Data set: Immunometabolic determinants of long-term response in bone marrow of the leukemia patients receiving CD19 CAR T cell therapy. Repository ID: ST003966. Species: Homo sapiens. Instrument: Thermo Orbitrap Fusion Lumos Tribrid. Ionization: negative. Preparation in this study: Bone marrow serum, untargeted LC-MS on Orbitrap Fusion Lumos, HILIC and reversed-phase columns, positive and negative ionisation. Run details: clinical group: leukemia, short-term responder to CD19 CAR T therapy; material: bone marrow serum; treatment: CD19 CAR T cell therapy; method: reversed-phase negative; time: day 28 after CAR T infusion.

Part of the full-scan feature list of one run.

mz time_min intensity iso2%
640.335 7.68 1.7e5 -
320.085 7.69 5.3e5 -
622.324 7.70 9.9e5 -
223.095 7.70 2.2e5 -
539.250 7.71 6.0e5 -
193.009 7.71 2.1e5 -
875.354 7.72 7.4e5 -
162.839 7.73 1.8e5 -
481.244 7.75 7.3e5 -
159.103 7.75 3.5e5 -
533.021 7.75 2.7e5 -
213.113 7.75 1.9e5 -
350.013 7.76 4.2e5 -
304.007 7.76 2.6e5 -
143.071 7.76 2.3e5 -
295.060 7.76 1.8e5 -
229.145 7.76 1.7e5 -
624.339 7.77 5.9e5 -
173.003 7.78 2.1e5 -
331.192 7.79 1.1e6 -
241.011 7.79 8.3e5 -
397.179 7.79 5.4e5 -
527.286 7.79 3.6e5 -
144.923 7.79 2.3e5 -
203.111 7.79 1.9e5 -
345.155 7.79 1.9e5 -
209.927 7.79 1.8e5 -
135.006 7.79 1.7e5 -
215.002 7.80 3.6e5 -
600.285 7.80 2.7e5 -
629.355 7.81 4.6e5 -
405.192 7.81 4.2e5 -
255.026 7.81 3.8e5 -
329.176 7.81 3.5e5 -
429.196 7.82 1.8e5 -
527.213 7.83 1.2e6 -
352.057 7.83 4.6e5 -
564.159 7.83 2.0e5 -
228.161 7.86 8.1e5 -
383.153 7.86 7.3e5 -
624.340 7.87 2.2e5 -
389.091 7.87 2.2e5 -
445.190 7.88 3.0e5 -
253.135 7.90 9.9e5 -
297.125 7.90 2.5e5 -
581.297 7.90 1.9e5 -
285.124 7.90 1.9e5 -
672.307 7.91 1.9e5 -
350.042 7.92 1.2e6 -
229.997 7.92 5.6e5 -
232.995 7.92 3.5e5 -
259.155 7.92 2.1e5 -
505.266 7.92 2.1e5 -
247.137 7.92 2.0e5 -
488.193 7.93 4.5e5 -
511.255 7.93 3.6e5 -
225.113 7.93 2.8e5 -
119.050 7.93 1.9e5 -
476.183 7.95 2.4e5 -
467.193 7.95 1.8e5 -
415.198 7.96 1.0e6 -
200.998 7.96 2.6e5 -
261.153 7.96 2.4e5 -
385.169 7.96 2.2e5 -
622.324 7.97 1.8e5 -
257.004 7.98 4.4e5 -
581.297 7.98 2.9e5 -
605.298 7.98 2.8e5 -
411.239 7.98 1.8e5 -
208.984 7.99 4.4e5 -
228.991 8.00 1.2e6 -
462.286 8.00 5.6e5 -
176.998 8.00 5.3e5 -
231.006 8.00 4.7e5 -
211.098 8.00 3.9e5 -
253.108 8.00 2.2e5 -
237.036 8.00 1.9e5 -
313.032 8.00 1.9e5 -
253.135 8.01 1.0e6 -
297.125 8.01 3.2e5 -
313.120 8.02 6.3e5 -
512.250 8.02 6.0e5 -
527.286 8.03 3.3e5 -
387.185 8.03 3.0e5 -
242.997 8.04 2.3e5 -
592.349 8.04 2.0e5 -
216.993 8.04 1.8e5 -
413.164 8.05 1.9e5 -
215.129 8.06 1.2e6 -
515.286 8.07 9.8e5 -
775.680 8.09 1.1e6 -
525.271 8.09 6.3e5 -
407.281 8.10 2.3e5 -
366.073 8.11 6.2e5 -
606.329 8.11 4.6e5 -
446.292 8.11 3.4e5 -
369.228 8.12 9.1e5 -
223.098 8.12 5.1e5 -
427.198 8.13 1.9e5 -
313.120 8.14 7.7e5 -
